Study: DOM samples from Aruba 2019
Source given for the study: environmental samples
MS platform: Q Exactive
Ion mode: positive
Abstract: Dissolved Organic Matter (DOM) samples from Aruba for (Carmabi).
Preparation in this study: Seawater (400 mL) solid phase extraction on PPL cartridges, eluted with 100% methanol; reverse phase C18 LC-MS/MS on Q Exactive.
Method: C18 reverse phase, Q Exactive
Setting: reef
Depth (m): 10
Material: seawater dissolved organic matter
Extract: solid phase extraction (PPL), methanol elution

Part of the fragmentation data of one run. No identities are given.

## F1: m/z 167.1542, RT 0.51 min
No.,mz,norm. int.
1,84.9602,100
2,102.9706,26
3,120.9810,16
4,125.0709,4
5,143.9968,5
6,167.1543,81

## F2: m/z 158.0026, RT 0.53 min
No.,mz,norm. int.
1,78.9976,22
2,97.0080,64
3,102.0222,6
4,106.9923,93
5,125.0026,100
6,130.0165,10
7,158.0028,3

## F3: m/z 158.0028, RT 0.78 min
No.,mz,norm. int.
1,78.9976,19
2,84.9602,18
3,97.0080,58
4,98.0604,3
5,102.0918,4
6,102.9706,4
7,106.9922,91
8,112.0759,3
9,112.0873,3
10,123.1171,5
11,125.0026,100
12,158.0026,3

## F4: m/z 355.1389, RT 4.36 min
No.,mz,norm. int.
1,157.1010,61
2,187.1114,50
3,189.0903,51
4,203.1064,68
5,217.1219,63
6,231.1016,65
7,245.1168,71
8,273.1123,91
9,273.1482,52
10,291.1231,100
11,301.1430,50
12,319.1180,91
13,319.1547,53
14,320.1159,75
15,337.1294,99
16,338.1262,56
17,338.1661,51
18,355.1358,76

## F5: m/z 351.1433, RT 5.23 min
No.,mz,norm. int.
1,145.1012,18
2,157.1012,21
3,159.1165,16
4,171.1166,18
5,199.1115,18
6,241.1220,21
7,245.1168,17
8,259.1330,22
9,269.1174,18
10,269.1523,19
11,287.1279,29
12,287.1639,22
13,305.1388,22
14,315.1227,18
15,315.1590,25
16,333.1336,38
17,333.1709,26
18,351.1419,100

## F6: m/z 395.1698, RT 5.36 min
No.,mz,norm. int.
1,119.0859,16
2,171.1168,16
3,173.0956,18
4,203.1067,17
5,215.1074,19
6,229.1228,22
7,243.1376,18
8,271.1329,21
9,285.1490,35
10,299.1282,18
11,313.1429,41
12,317.1391,20
13,331.1546,40
14,359.1487,41
15,359.1866,17
16,360.1477,20
17,377.1584,52
18,395.1673,100

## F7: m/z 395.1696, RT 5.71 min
No.,mz,norm. int.
1,95.0495,20
2,109.0651,20
3,133.1012,21
4,157.1014,29
5,171.1161,24
6,285.1483,30
7,303.1590,21
8,313.1431,36
9,313.1796,23
10,331.1534,49
11,341.1375,29
12,349.1644,23
13,359.1484,32
14,359.1837,27
15,360.1495,27
16,377.1592,53
17,378.1576,29
18,395.1667,100

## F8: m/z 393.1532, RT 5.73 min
No.,mz,norm. int.
1,107.0859,15
2,109.0652,13
3,145.1014,12
4,149.0233,17
5,150.0262,14
6,157.1012,13
7,159.1166,14
8,197.1329,13
9,241.1226,12
10,301.1438,15
11,311.1639,22
12,329.1381,18
13,329.1750,22
14,357.1363,14
15,357.1703,21
16,375.1376,23
17,375.1823,23
18,393.1514,100

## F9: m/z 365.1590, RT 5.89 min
No.,mz,norm. int.
1,109.0651,21
2,159.1167,20
3,161.0962,20
4,171.1170,20
5,194.1161,23
6,213.1275,24
7,241.1238,19
8,255.1390,24
9,259.1329,20
10,283.1331,20
11,301.1431,38
12,301.1794,23
13,319.1548,32
14,329.1378,24
15,329.1754,35
16,347.1487,52
17,347.1862,27
18,365.1573,100

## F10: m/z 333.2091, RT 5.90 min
No.,mz,norm. int.
1,81.0705,11
2,93.0704,6
3,95.0860,10
4,97.1017,7
5,105.0703,7
6,107.0859,7
7,109.1016,9
8,119.0858,10
9,121.1015,6
10,133.1014,7
11,157.1012,6
12,159.1170,6
13,189.1635,8
14,227.1429,6
15,269.1541,8
16,287.1642,8
17,315.1588,14
18,333.2107,100

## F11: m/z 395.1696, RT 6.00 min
No.,mz,norm. int.
1,119.0855,24
2,133.1010,25
3,149.0962,23
4,159.1163,23
5,171.1171,23
6,243.1378,29
7,271.1324,24
8,313.1427,33
9,315.1582,28
10,331.1539,47
11,343.1537,24
12,359.1468,39
13,359.1872,25
14,360.1454,25
15,361.1644,46
16,377.1554,49
17,378.1995,36
18,395.1663,100

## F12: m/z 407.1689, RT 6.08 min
No.,mz,norm. int.
1,81.0704,9
2,89.0601,9
3,95.0858,9
4,99.0447,13
5,107.0859,9
6,123.0805,9
7,159.1169,10
8,165.0543,9
9,181.0498,17
10,208.0724,21
11,226.0840,10
12,325.1437,10
13,343.1529,8
14,371.1487,9
15,371.1852,11
16,389.1536,17
17,389.2009,15
18,407.1664,100

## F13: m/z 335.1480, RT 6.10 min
No.,mz,norm. int.
1,107.0859,12
2,119.0855,14
3,131.0854,11
4,133.1008,13
5,157.1009,14
6,159.1164,17
7,171.1172,13
8,173.0960,11
9,183.1162,11
10,187.1120,12
11,243.1372,19
12,271.1322,21
13,271.1682,14
14,289.1437,22
15,299.1640,17
16,317.1384,27
17,317.1752,24
18,335.1468,100

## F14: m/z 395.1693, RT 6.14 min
No.,mz,norm. int.
1,107.0858,54
2,119.0856,39
3,121.1012,49
4,133.1012,46
5,161.0961,42
6,171.1166,44
7,257.1539,42
8,285.1483,50
9,313.1437,56
10,313.1790,47
11,331.1542,83
12,349.1635,49
13,359.1484,54
14,359.1852,54
15,360.1512,54
16,377.1564,100
17,377.1977,48
18,378.1586,51

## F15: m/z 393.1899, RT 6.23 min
No.,mz,norm. int.
1,105.0705,7
2,119.0856,7
3,145.1014,7
4,149.0233,13
5,150.0269,8
6,157.1006,10
7,171.1171,8
8,255.1376,9
9,269.1541,7
10,283.1705,10
11,311.1642,10
12,329.1378,7
13,329.1748,13
14,357.1690,12
15,375.1403,10
16,375.1808,19
17,376.1818,7
18,393.1890,100

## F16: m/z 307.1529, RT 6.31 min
No.,mz,norm. int.
1,107.0858,8
2,119.0860,7
3,133.1012,7
4,145.1014,7
5,159.1170,7
6,161.0963,7
7,171.1167,7
8,173.1322,9
9,187.1120,7
10,189.1272,7
11,229.1217,7
12,243.1376,10
13,261.1484,11
14,271.1345,7
15,271.1672,8
16,289.1424,14
17,289.1788,13
18,307.1514,100

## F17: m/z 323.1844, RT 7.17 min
No.,mz,norm. int.
1,93.0698,10
2,95.0493,9
3,95.0858,12
4,105.0699,12
5,109.0647,10
6,119.0853,11
7,123.0801,9
8,133.1009,11
9,161.0955,9
10,171.1164,10
11,173.1317,10
12,176.0706,21
13,177.0742,21
14,231.1367,9
15,259.1697,13
16,287.1628,15
17,305.1736,23
18,323.1823,100

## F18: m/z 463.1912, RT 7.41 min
No.,mz,norm. int.
1,85.0653,39
2,93.0701,51
3,95.0860,47
4,105.0698,45
5,107.0860,50
6,109.1012,44
7,119.0859,48
8,121.1017,38
9,133.1007,41
10,135.0389,40
11,149.0965,40
12,159.1169,40
13,181.1003,38
14,223.1491,39
15,234.1200,35
16,263.0859,100
17,391.1340,61
18,427.2105,42

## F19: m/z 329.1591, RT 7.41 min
No.,mz,norm. int.
1,81.0705,61
2,93.0704,72
3,95.0861,65
4,101.0602,61
5,105.0703,57
6,107.0856,64
7,111.0444,92
8,119.0856,80
9,121.1014,76
10,125.0962,59
11,126.0917,82
12,129.0550,85
13,137.0961,64
14,151.1123,62
15,161.0968,62
16,201.1124,99
17,275.2004,100
18,293.2124,73

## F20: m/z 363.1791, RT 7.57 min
No.,mz,norm. int.
1,90.9772,10
2,93.0703,14
3,107.0859,16
4,119.0856,13
5,131.0855,10
6,133.1015,12
7,147.0801,11
8,157.1009,11
9,159.1171,10
10,253.1579,12
11,285.1490,12
12,299.1641,18
13,317.1742,16
14,327.1593,14
15,345.1685,25
16,345.2081,14
17,346.1722,14
18,363.1775,100

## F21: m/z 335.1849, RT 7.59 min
No.,mz,norm. int.
1,81.0704,17
2,93.0705,20
3,95.0858,25
4,105.0701,16
5,107.0858,25
6,109.1015,15
7,119.0860,23
8,121.1014,23
9,133.1012,23
10,145.1013,16
11,171.1167,18
12,177.1640,20
13,187.1120,15
14,229.1586,18
15,271.1696,30
16,299.1642,20
17,317.1739,31
18,335.1835,100

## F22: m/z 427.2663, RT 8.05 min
No.,mz,norm. int.
1,101.0601,36
2,102.0634,11
3,427.2664,100

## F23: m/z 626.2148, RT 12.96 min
No.,mz,norm. int.
1,91.0578,63
2,149.0456,5
3,167.0559,12
4,223.0636,47
5,225.0429,40
6,227.0224,7
7,268.9791,13
8,281.0510,11
9,283.0303,6
10,285.0097,56
11,299.0617,67
12,303.0200,10
13,332.8493,5
14,355.0697,100
15,359.0278,45
16,371.1008,28
17,373.0819,9
18,429.0890,13

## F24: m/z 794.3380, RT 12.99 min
No.,mz,norm. int.
1,91.0549,7
2,152.0620,24
3,153.0698,52
4,167.0854,12
5,268.9779,18
6,288.9676,9
7,345.0096,36
8,346.9888,10
9,363.0200,16
10,369.0448,7
11,387.0557,11
12,405.0093,41
13,421.0408,100
14,423.0195,53
15,439.0501,19
16,441.0304,23
17,457.0629,6
18,463.0876,58

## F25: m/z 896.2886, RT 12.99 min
No.,mz,norm. int.
1,91.0579,29
2,149.0448,12
3,167.0553,18
4,169.0352,11
5,225.0424,18
6,227.0550,28
7,239.0951,14
8,245.0659,100
9,247.0451,5
10,269.1026,41
11,281.0515,11
12,285.0102,16
13,299.0620,59
14,299.0957,17
15,355.0706,26
16,359.0277,35
17,418.9946,6
18,429.0872,22

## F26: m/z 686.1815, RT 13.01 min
No.,mz,norm. int.
1,91.0578,22
2,167.0553,4
3,223.0636,45
4,225.0427,37
5,227.0225,9
6,268.9788,7
7,281.0502,12
8,283.0298,9
9,285.0092,23
10,297.0826,10
11,299.0615,100
12,303.0198,5
13,355.0696,86
14,359.0278,12
15,371.1007,9
16,373.0805,12
17,429.0887,12

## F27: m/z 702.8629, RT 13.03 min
No.,mz,norm. int.
1,90.9771,50
2,158.9640,60
3,226.9514,100
4,294.9387,4
5,362.9262,17
6,430.9153,3

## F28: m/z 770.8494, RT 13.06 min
No.,mz,norm. int.
1,90.9770,28
2,91.9538,5
3,103.9428,4
4,107.1149,5
5,158.9640,30
6,226.9512,100
7,226.9724,9
8,273.3160,5
9,326.7176,6
10,362.9274,19
11,372.9666,5
12,430.9156,7
13,463.0166,5
14,546.6774,6
